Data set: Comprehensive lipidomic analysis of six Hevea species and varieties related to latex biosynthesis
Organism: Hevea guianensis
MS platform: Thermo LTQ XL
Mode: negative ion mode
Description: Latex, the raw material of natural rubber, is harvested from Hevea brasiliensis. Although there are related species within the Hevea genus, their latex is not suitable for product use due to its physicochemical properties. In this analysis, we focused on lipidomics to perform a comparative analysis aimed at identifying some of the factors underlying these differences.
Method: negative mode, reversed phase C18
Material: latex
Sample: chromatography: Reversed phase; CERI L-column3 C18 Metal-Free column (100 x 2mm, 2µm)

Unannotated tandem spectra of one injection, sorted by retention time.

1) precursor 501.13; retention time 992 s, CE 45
       mz Rel. Int.
   108.12       178
   110.48       227
   147.70       188
   179.98       205
   181.60       207
   216.96       229
   218.32       186
   269.65       212
   275.56       199
   296.69       220
   299.32       175
   457.92       198
   481.53       203
   501.13       999

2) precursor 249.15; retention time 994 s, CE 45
       mz Rel. Int.
   103.77       875
   113.09       916
   114.55       999
   120.13       959
   131.57       973
   150.77       835
   177.63       837

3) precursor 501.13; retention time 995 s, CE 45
       mz Rel. Int.
   114.25       433
   119.27       343
   162.69       316
   166.18       404
   181.57       378
   203.43       395
   205.42       305
   256.75       398
   428.21       330
   433.33       379
   488.96       408
   501.13       999

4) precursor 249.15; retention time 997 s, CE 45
       mz Rel. Int.
   122.92       713
   133.33       999
   146.94       704
   149.63       715
   221.80       832
   241.82       763

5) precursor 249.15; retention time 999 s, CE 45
       mz Rel. Int.
   123.05       427
   124.70       491
   131.45       456
   153.52       432
   154.57       368
   173.24       457
   196.26       398
   199.31       392
   208.24       406
   210.40       427
   227.04       364
   249.15       999

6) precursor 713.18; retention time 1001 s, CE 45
       mz Rel. Int.
   126.05       477
   127.38       317
   135.12       340
   148.37       328
   201.07       363
   217.15       370
   241.81       328
   353.77       308
   450.61       420
   545.91       414
   585.92       366
   654.63       314
   696.11       348
   713.17       999

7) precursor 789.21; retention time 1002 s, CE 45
       mz Rel. Int.
   109.10       429
   116.05       392
   126.61       419
   129.16       398
   181.06       421
   243.11       390
   245.33       367
   254.35       390
   638.18       369
   738.39       415
   789.21       999

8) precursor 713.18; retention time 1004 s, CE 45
       mz Rel. Int.
   100.59       251
   111.47       245
   112.45       239
   162.47       254
   164.24       274
   179.56       244
   220.43       254
   338.05       255
   357.47       248
   362.62       247
   645.87       315
   657.78       287
   669.18       358
   713.18       999

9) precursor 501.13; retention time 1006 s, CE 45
       mz Rel. Int.
   104.21       407
   185.07       485
   223.31       377
   269.19       450
   296.24       409
   397.41       371
   447.59       437
   501.13       999

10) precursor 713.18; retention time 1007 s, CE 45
       mz Rel. Int.
   110.79       201
   140.30       215
   143.63       208
   150.39       196
   165.88       233
   211.67       206
   230.10       242
   318.16       207
   337.90       216
   484.71       218
   525.54       238
   558.98       218
   669.19       419
   713.18       999

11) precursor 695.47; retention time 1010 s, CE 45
       mz Rel. Int.
   111.52       719
   118.85       653
   120.97       669
   151.15       785
   165.50       629
   181.03       590
   182.84       647
   266.40       740
   516.83       690
   695.46       999

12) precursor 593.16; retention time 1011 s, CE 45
       mz Rel. Int.
   103.15       336
   123.20       329
   129.80       332
   132.18       349
   132.57       355
   141.98       347
   168.67       402
   218.90       357
   289.30       374
   434.70       369
   495.52       360
   499.48       384
   555.74       352
   593.16       999

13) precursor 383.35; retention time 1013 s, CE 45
       mz Rel. Int.
   102.58       359
   102.98       317
   108.30       315
   111.62       323
   123.69       355
   133.19       301
   187.50       295
   187.70       344
   201.45       390
   203.41       344
   282.48       301
   325.79       317
   380.58       316
   383.35       999

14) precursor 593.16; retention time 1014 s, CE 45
       mz Rel. Int.
   103.88       380
   104.69       410
   134.76       384
   185.56       358
   197.02       433
   197.97       422
   223.71       356
   238.90       376
   267.92       420
   278.15       344
   388.09       446
   441.87       376
   540.31       490
   593.16       999

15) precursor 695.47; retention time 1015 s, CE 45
       mz Rel. Int.
   112.21       751
   124.46       673
   124.61       816
   141.22       792
   165.72       757
   174.28       779
   200.35       756
   204.16       712
   251.93       722
   597.14       716
   642.05       999
   672.32       740

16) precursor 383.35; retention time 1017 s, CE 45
       mz Rel. Int.
   105.29       116
   109.28       122
   112.64       135
   115.02       109
   121.19       122
   171.03       135
   177.22       133
   177.86       113
   215.84       147
   337.35       340
   374.73       124
   383.35       999

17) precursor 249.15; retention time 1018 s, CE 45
       mz Rel. Int.
   117.59       488
   124.93       500
   130.03       521
   138.56       485
   155.98       459
   157.61       434
   159.56       475
   184.17       486
   196.55       546
   205.38       438
   232.78       473
   249.15       999

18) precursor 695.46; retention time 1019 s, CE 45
       mz Rel. Int.
   101.77       773
   107.80       879
   143.35       999
   150.07       819
   150.67       802
   152.50       784
   155.26       783
   187.69       793
   258.20       756
   283.48       877
   387.07       847
   408.01       794
   457.50       813
   512.89       759

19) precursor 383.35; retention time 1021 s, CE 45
       mz Rel. Int.
   166.07       331
   210.05       260
   237.35       318
   258.78       274
   267.59       248
   267.84       279
   276.64       295
   279.82       262
   383.35       999

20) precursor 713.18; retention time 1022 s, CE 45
       mz Rel. Int.
   102.40       210
   123.88       216
   142.05       243
   163.78       198
   201.16       200
   216.64       203
   222.97       245
   365.84       193
   386.08       224
   395.63       227
   499.85       210
   508.57       214
   669.19       376
   713.17       999

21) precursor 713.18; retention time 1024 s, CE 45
       mz Rel. Int.
   122.79       283
   149.73       287
   155.37       248
   193.90       282
   243.88       243
   321.40       288
   327.03       281
   387.66       296
   410.30       234
   419.69       246
   455.98       319
   653.48       278
   669.20       414
   713.18       999

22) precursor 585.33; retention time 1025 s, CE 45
       mz Rel. Int.
   105.18       334
   113.69       373
   143.45       349
   148.97       384
   159.08       999
   182.36       359
   203.03       372
   215.49       349
   284.94       330
   285.25       387
   289.00       450
   353.52       355
   386.71       339
   445.00       399

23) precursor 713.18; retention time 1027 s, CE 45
       mz Rel. Int.
   116.28       270
   122.69       233
   123.69       229
   153.22       236
   171.88       243
   194.26       214
   198.71       264
   228.39       233
   235.36       270
   291.71       250
   306.39       260
   331.39       222
   669.19       457
   713.18       999

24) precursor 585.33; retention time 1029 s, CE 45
       mz Rel. Int.
   100.37       452
   108.30       469
   113.47       500
   123.63       547
   159.09       742
   187.17       463
   202.56       487
   235.75       503
   291.97       495
   303.03       466
   312.45       457
   389.77       565
   529.54       439
   585.33       999

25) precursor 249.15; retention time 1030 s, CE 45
       mz Rel. Int.
   118.76       434
   121.33       575
   126.14       421
   153.42       474
   164.08       465
   175.59       522
   188.07       486
   211.34       451
   218.64       441
   234.59       496
   249.15       999

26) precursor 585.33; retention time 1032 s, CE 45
       mz Rel. Int.
   110.13       739
   137.37       772
   142.64       752
   159.08       999
   160.25       679
   218.95       785
   233.10       789
   271.75       760
   276.78       719
   276.81       697
   299.79       748
   355.90       715
   382.58       641
   491.80       910

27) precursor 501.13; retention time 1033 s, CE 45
       mz Rel. Int.
   112.36       180
   154.41       219
   159.23       193
   163.37       183
   178.27       200
   232.67       179
   266.26       215
   406.40       176
   482.22       183
   501.04       191
   501.13       999

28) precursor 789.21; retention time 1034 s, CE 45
       mz Rel. Int.
   113.26       289
   142.82       279
   148.66       301
   157.42       339
   177.12       310
   265.19       331
   354.65       332
   415.63       387
   467.30       320
   514.91       384
   545.18       273
   711.63       352
   789.22       999

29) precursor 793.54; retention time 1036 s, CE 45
       mz Rel. Int.
   102.24       431
   104.45       467
   113.38       438
   117.62       444
   124.70       471
   203.52       459
   216.40       459
   219.53       611
   314.99       451
   582.19       412
   646.89       458
   793.56       999

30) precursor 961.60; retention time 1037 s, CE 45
       mz Rel. Int.
   134.59       838
   154.57       894
   163.47       879
   166.73       781
   174.25       743
   189.64       739
   192.96       785
   193.12       999
   282.68       907
   290.60       774
   439.74       851
   448.67       801
   455.90       777
   465.11       846
